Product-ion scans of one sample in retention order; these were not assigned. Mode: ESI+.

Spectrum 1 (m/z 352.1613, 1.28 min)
* 178.049/100
* 336.118/72
* 275.102/66
* 318.108/46
* 307.091/46
* 234.087/44
* 352.161/41
* 148.074/38
* 146.058/36
* 191.081/35
* 114.102/33
* 289.082/32
* 274.120/21
* 233.090/17
* 190.099/15
* 276.101/13
* 209.090/13
* 268.144/13

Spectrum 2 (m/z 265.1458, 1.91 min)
* 145.028/100
* 177.054/100
* 149.059/24
* 117.033/24
* 123.043/15
* 178.058/8
* 222.110/5
* 146.030/4
* 159.116/4
* 119.086/3
* 134.034/3
* 89.039/3
* 203.080/3
* 131.085/3
* 135.078/3
* 150.060/3
* 161.094/3
* 158.070/3

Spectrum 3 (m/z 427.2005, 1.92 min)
* 177.054/100
* 178.058/16
* 265.145/16
* 343.163/15
* 145.027/13
* 175.073/8
* 127.036/5
* 167.118/5
* 187.113/5
* 203.108/5
* 173.093/4
* 161.096/4
* 425.190/4
* 201.124/4
* 427.200/4
* 229.120/4
* 247.134/4
* 150.089/3

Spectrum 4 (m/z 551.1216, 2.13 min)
* 163.038/100
* 411.061/15
* 429.070/12
* 164.041/8
* 273.025/8
* 405.071/7
* 135.044/5
* 393.051/5
* 145.030/4
* 255.015/4
* 231.021/4
* 117.035/3
* 549.225/3
* 430.072/3
* 195.111/3
* 447.080/3
* 249.031/3
* 213.007/3

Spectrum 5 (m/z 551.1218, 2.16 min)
* 163.038/100
* 411.059/17
* 429.068/13
* 164.042/11
* 145.028/10
* 549.211/9
* 231.015/8
* 273.027/8
* 548.226/8
* 549.266/7
* 405.067/6
* 374.075/5
* 112.086/5

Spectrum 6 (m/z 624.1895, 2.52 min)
* 622.026/100
* 540.004/10
* 477.988/4
* 558.014/4
* 177.053/3
* 455.986/2
* 145.049/2

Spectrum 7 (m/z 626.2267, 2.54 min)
* 623.028/100
* 624.034/27
* 145.049/12
* 541.005/10
* 622.028/7
* 163.058/5
* 85.030/4
* 115.040/4
* 559.016/4
* 540.002/4
* 127.039/4
* 624.267/4
* 477.985/4
* 623.240/3
* 153.054/3
* 177.053/3
* 478.987/3
* 393.963/3

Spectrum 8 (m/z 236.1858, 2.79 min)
* 177.137/100
* 135.091/27
* 136.099/14
* 178.141/13
* 147.089/10
* 162.116/9
* 146.081/7
* 120.077/7
* 149.106/6
* 153.106/6
* 178.084/5
* 199.088/5
* 121.076/5
* 159.071/5
* 118.064/5
* 107.062/5
* 136.069/5
* 175.120/5

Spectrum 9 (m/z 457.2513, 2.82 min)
* 177.054/100
* 145.027/32
* 124.038/28
* 455.222/25
* 208.027/23
* 182.048/17
* 315.131/13
* 86.096/10
* 120.079/9
* 321.098/9
* 428.222/7
* 341.143/7
* 136.077/7
* 235.112/7
* 117.031/7
* 454.201/7
* 298.101/7
* 327.090/7

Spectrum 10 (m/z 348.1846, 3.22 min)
* 123.043/100
* 222.111/72
* 293.184/23
* 165.053/11
* 124.046/9
* 223.115/9
* 112.111/6
* 129.136/5
* 137.060/5
* 294.186/5

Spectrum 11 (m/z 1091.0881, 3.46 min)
* 244.128/100
* 1091.092/21
* 147.076/16
* 245.130/13
* 227.102/6
* 271.060/3
* 246.134/2
* 183.112/2
* 130.049/2

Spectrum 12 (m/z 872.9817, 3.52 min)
* 872.981/100
* 129.101/27
* 185.164/14
* 570.322/13
* 147.076/10
* 799.946/10
* 456.279/9
* 799.443/9
* 502.296/8
* 736.399/8
* 766.905/8
* 766.404/8
* 246.142/8
* 749.912/7
* 358.172/6
* 750.411/6
* 326.168/6
* 356.193/6

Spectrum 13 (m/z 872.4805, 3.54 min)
* 872.480/100
* 129.102/30
* 868.497/16
* 869.501/16
* 185.162/13
* 147.076/12
* 570.321/11
* 766.904/9
* 456.282/9
* 147.042/8
* 736.396/8
* 870.514/7
* 246.143/7
* 799.441/6
* 213.160/6
* 502.293/6
* 326.166/6
* 271.059/5

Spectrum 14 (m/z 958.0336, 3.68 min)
* 958.034/100
* 298.211/25
* 129.101/21
* 185.128/20
* 835.462/12
* 147.077/10
* 397.283/10
* 736.397/10
* 502.297/9
* 204.086/9
* 271.058/8
* 640.401/8
* 276.168/8
* 754.450/7
* 949.510/7
* 299.210/6
* 246.144/6
* 834.970/6

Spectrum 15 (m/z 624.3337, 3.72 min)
* 622.024/100
* 540.002/11
* 477.987/4
* 558.014/3
* 475.989/2
* 393.970/2
* 455.985/2

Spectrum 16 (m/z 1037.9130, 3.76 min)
* 1037.913/100
* 435.160/62
* 249.096/61
* 221.102/38
* 320.133/20
* 159.091/13
* 436.162/12
* 1033.656/10
* 250.099/10
* 1033.408/8
* 1019.157/8
* 1019.410/8
* 175.107/8
* 1018.903/7
* 110.070/7
* 1033.908/7
* 1034.156/7
* 120.079/6

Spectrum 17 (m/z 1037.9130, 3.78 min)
* 1037.913/100
* 249.096/83
* 435.159/73
* 221.101/50
* 320.133/28
* 159.090/19
* 436.163/17
* 250.099/12
* 1019.154/9
* 175.106/9
* 1033.657/9
* 1033.408/8
* 130.063/8
* 120.080/8
* 110.071/8
* 1019.405/8
* 1033.908/8
* 435.219/7

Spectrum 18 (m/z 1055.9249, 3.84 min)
* 1055.925/100
* 563.216/87
* 377.156/51
* 110.071/42
* 159.089/25
* 448.194/23
* 349.160/20
* 130.066/18
* 1051.162/17
* 1051.416/17
* 564.220/16
* 378.200/16
* 378.160/16
* 1051.672/14
* 324.128/14
* 271.058/13
* 1051.914/12
* 129.065/12

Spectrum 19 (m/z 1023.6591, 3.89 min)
* 249.097/100
* 435.160/91
* 1023.659/87
* 221.102/61
* 320.134/29
* 159.090/24
* 436.163/18
* 110.071/13
* 1019.154/13
* 250.100/13
* 378.200/13
* 1019.404/12
* 1019.652/12
* 130.064/12
* 120.080/11
* 1019.901/8
* 183.149/8
* 222.104/8

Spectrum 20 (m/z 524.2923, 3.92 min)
* 398.339/100
* 399.342/31
* 85.028/9
* 129.053/6
* 400.346/6
* 145.049/4
* 127.037/4
* 97.028/4
* 453.744/3
* 147.064/3
* 454.245/2
* 163.058/2

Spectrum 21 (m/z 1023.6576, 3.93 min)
* 249.097/100
* 435.162/85
* 1023.655/56
* 221.102/52
* 320.133/28
* 159.091/26
* 436.161/20
* 110.070/17
* 130.062/16
* 250.097/13
* 120.079/11
* 176.080/10
* 222.102/10
* 136.074/10
* 1019.148/9
* 1019.904/9
* 261.123/9
* 321.139/8

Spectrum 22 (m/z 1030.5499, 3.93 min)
* 1030.549/100
* 1028.538/1

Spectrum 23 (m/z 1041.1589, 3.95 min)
* 563.217/100
* 1041.159/93
* 377.154/67
* 159.090/54
* 564.219/31
* 175.106/30
* 448.193/29
* 130.064/29
* 110.071/27
* 233.127/25
* 120.080/24
* 435.219/20
* 261.121/19
* 349.160/19
* 318.142/14
* 378.156/13
* 990.882/13
* 1022.398/13

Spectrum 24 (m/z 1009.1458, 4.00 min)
* 435.160/100
* 249.097/79
* 1009.144/75
* 221.102/47
* 159.090/36
* 320.133/29
* 436.162/22
* 130.064/20
* 175.106/20
* 120.080/17
* 233.127/15
* 250.098/12
* 990.385/11
* 136.074/11
* 261.121/10
* 155.080/9
* 435.220/9
* 990.638/8

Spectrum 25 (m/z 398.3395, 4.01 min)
* 398.338/100
* 396.324/44

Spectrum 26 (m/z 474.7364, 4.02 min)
* 398.340/100
* 399.342/44
* 127.037/40
* 396.324/36
* 380.697/28
* 317.683/26
* 219.016/21
* 120.080/19
* 308.677/16
* 389.705/16
* 237.025/14
* 158.994/13
* 129.102/12
* 201.008/12
* 381.200/11
* 142.996/10
* 109.028/9
* 350.687/9

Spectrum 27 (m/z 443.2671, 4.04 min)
* 398.339/100
* 399.343/30
* 85.028/5
* 400.344/4
* 129.053/4

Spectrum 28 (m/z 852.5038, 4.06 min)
* 852.505/100
* 850.487/6

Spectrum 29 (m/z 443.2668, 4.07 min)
* 398.339/100
* 399.343/27
* 85.028/5
* 400.349/4
* 129.055/4

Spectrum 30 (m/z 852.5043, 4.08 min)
* 852.505/100
* 850.487/1

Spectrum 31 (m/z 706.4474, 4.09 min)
* 706.447/100
* 704.432/2

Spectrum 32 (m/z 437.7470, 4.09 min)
* 398.339/100
* 399.342/34
* 85.028/11
* 437.748/10
* 129.054/6
* 147.063/6
* 400.350/4
* 98.094/3
* 136.074/3
* 171.069/2
* 130.056/2

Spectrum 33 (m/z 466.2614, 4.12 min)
* 398.339/100
* 399.343/38
* 111.043/20
* 227.029/19
* 209.021/18
* 164.993/17
* 98.984/16
* 129.053/11
* 83.049/10
* 152.993/10
* 151.015/6
* 400.347/5
* 191.011/4
* 85.028/4
* 380.331/3
* 127.037/3
* 167.008/3
* 95.085/3

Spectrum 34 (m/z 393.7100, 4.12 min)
* 209.021/100
* 111.039/70
* 164.991/62

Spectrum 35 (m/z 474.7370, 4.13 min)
* 398.339/100
* 399.343/28
* 98.983/13
* 243.024/11
* 209.020/9
* 111.044/8
* 164.993/8
* 97.030/6
* 145.047/6
* 127.037/5
* 400.343/4
* 152.994/4
* 227.031/3
* 191.007/3
* 129.101/2
* 237.024/2

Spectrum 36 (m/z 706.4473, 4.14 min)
* 706.448/100
* 704.432/6
* 129.101/1

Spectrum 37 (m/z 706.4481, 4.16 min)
* 706.448/100

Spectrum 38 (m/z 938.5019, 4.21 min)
* 938.503/100
* 894.514/5
* 895.518/2
* 896.516/1

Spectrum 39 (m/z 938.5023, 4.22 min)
* 938.503/100
* 894.514/6
* 895.517/2
* 896.525/1

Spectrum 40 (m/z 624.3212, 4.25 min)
* 622.024/100
* 540.002/11
* 477.986/5
* 558.014/3
* 475.991/2
* 455.984/2
* 393.968/2

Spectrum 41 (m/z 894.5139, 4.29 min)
* 894.514/100
* 116.071/1
* 892.502/1
* 136.073/1
* 129.103/1
* 120.080/1

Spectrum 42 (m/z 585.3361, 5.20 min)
* 216.122/100
* 371.215/48
* 585.334/39
* 123.116/32
* 202.106/21
* 159.065/18
* 324.215/15
* 372.219/12
* 217.125/11
* 124.121/5
* 242.138/5
* 325.216/4
* 176.091/4
* 331.186/4
* 81.070/4
* 298.197/3
* 115.039/3
* 324.173/3

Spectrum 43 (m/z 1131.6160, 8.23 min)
* 534.487/100
* 516.477/48
* 535.490/36
* 261.036/22
* 262.253/22
* 598.137/20
* 162.075/18
* 1131.614/16
* 517.479/15
* 952.534/9
* 536.497/8
* 776.507/6
* 263.257/5
* 599.135/4
* 953.539/4
* 245.227/4
* 518.483/3
* 777.512/2

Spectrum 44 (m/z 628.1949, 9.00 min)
* 355.069/100
* 223.063/55
* 299.061/50
* 356.071/43
* 285.010/39
* 359.028/28
* 371.101/25
* 225.044/21
* 357.068/19
* 300.064/11
* 281.050/11
* 224.063/10
* 266.999/9
* 301.059/9
* 429.092/8
* 341.018/8
* 372.099/7
* 286.008/7

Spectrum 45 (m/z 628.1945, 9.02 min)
* 355.070/100
* 223.064/65
* 285.008/58
* 299.060/58
* 356.069/38
* 359.030/28
* 225.042/28
* 357.068/21
* 224.064/19
* 371.098/16
* 281.052/15
* 286.011/14
* 266.999/13
* 300.065/12
* 341.021/10
* 372.103/10
* 167.055/9
* 287.007/9

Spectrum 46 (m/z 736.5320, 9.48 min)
* 736.533/100
* 482.312/1

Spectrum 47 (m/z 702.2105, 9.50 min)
* 355.070/100
* 299.060/57
* 359.028/47
* 223.064/42
* 285.009/41
* 356.072/39
* 429.090/34
* 357.071/27
* 225.042/25
* 300.063/23
* 371.100/21
* 430.089/15
* 373.082/15
* 224.061/13
* 281.047/12
* 297.083/12
* 361.030/11
* 301.057/10

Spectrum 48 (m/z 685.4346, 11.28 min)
* 685.435/100
* 365.106/2

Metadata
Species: Solanum tuberosum
Acquired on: maXis
Preparation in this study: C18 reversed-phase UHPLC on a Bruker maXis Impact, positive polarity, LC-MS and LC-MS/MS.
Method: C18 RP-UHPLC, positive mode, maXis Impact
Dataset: Food potato 2018
Repository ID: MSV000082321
